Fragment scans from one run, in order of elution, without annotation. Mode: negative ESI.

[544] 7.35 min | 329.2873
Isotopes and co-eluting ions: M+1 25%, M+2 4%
strong (>30%): 329.288
medium (5-30%): 313.258
weak (<5%): 311.276 314.260 188.938 246.896

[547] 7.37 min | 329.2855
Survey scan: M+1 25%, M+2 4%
strong (>30%): 329.288
medium (5-30%): 311.277 313.258
weak (<5%): 314.259 312.280

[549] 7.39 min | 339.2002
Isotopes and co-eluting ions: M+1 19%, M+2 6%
strong (>30%): 339.201

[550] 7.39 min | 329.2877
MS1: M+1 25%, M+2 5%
strong (>30%): 329.287
medium (5-30%): 311.278 313.255
weak (<5%): 312.284 285.266

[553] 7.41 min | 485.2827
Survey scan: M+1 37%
strong (>30%): 485.280 400.865

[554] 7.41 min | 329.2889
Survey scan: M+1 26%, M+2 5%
strong (>30%): 329.288
medium (5-30%): 313.255 311.278
weak (<5%): 248.839 312.271 312.279

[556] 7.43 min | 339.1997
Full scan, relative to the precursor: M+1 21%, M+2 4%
strong (>30%): 339.200

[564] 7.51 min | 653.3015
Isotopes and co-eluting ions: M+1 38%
strong (>30%): 653.298
medium (5-30%): 609.139

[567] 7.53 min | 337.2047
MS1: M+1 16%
strong (>30%): 337.204

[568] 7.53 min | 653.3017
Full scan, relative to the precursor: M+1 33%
strong (>30%): 653.300 586.624

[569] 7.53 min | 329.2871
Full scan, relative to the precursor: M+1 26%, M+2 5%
strong (>30%): 329.288
medium (5-30%): 313.257 311.277
weak (<5%): 203.110 312.374

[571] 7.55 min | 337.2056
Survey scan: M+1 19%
strong (>30%): 337.206
medium (5-30%): 278.487

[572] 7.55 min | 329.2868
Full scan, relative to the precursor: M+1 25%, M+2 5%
strong (>30%): 329.288
medium (5-30%): 313.256 311.281
weak (<5%): 130.169 246.898

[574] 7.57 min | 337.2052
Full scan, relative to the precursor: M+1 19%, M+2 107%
strong (>30%): 337.206
medium (5-30%): 296.903

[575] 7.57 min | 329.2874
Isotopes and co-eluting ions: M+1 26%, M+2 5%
strong (>30%): 329.288
medium (5-30%): 311.278 313.256 246.898
weak (<5%): 212.943

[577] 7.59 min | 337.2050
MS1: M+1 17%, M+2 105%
strong (>30%): 337.204

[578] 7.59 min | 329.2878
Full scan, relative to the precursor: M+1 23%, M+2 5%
strong (>30%): 329.287
medium (5-30%): 311.277 313.256
weak (<5%): 314.260 246.898

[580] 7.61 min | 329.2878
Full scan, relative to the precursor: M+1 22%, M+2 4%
strong (>30%): 329.289
medium (5-30%): 313.256 311.275
weak (<5%): 312.282 314.265 228.928 288.887 295.245

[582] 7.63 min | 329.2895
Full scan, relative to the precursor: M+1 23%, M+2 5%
strong (>30%): 329.287
medium (5-30%): 313.255 311.280
weak (<5%): 311.253 172.904

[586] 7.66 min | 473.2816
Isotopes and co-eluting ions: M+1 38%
strong (>30%): 473.282 473.384
medium (5-30%): 472.177 473.177

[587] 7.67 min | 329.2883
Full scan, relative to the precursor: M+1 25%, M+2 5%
strong (>30%): 329.288
medium (5-30%): 311.277 313.257
weak (<5%): 314.263 314.252 312.284 162.029 312.277

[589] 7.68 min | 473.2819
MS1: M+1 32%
strong (>30%): 473.282
medium (5-30%): 473.384 473.175 472.157

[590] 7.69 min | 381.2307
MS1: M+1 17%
strong (>30%): 381.230
medium (5-30%): 235.128 365.166

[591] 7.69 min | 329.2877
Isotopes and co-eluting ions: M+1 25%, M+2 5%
strong (>30%): 329.288
medium (5-30%): 313.259 311.278
weak (<5%): 312.278 188.940 314.254 295.247

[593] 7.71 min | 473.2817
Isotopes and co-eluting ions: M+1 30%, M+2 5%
strong (>30%): 473.282
weak (<5%): 358.863

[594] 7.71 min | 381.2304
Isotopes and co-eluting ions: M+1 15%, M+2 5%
strong (>30%): 381.231
medium (5-30%): 365.162 133.786

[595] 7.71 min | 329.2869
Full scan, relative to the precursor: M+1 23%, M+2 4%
strong (>30%): 329.288
medium (5-30%): 313.254 311.279
weak (<5%): 188.938 312.278

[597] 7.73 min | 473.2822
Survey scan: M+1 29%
strong (>30%): 473.281
medium (5-30%): 339.197 457.354

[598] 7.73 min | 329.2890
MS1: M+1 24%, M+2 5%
strong (>30%): 329.288
medium (5-30%): 311.279
weak (<5%): 313.255 188.940 312.281 312.274

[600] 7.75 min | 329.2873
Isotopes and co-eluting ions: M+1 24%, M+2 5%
strong (>30%): 329.287
medium (5-30%): 311.277 313.254
weak (<5%): 312.280 312.271 224.905 246.899

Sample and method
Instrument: Bruker timsTOF
Study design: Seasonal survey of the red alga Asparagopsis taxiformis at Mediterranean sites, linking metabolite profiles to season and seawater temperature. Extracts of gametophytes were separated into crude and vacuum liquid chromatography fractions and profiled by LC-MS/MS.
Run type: blank
Data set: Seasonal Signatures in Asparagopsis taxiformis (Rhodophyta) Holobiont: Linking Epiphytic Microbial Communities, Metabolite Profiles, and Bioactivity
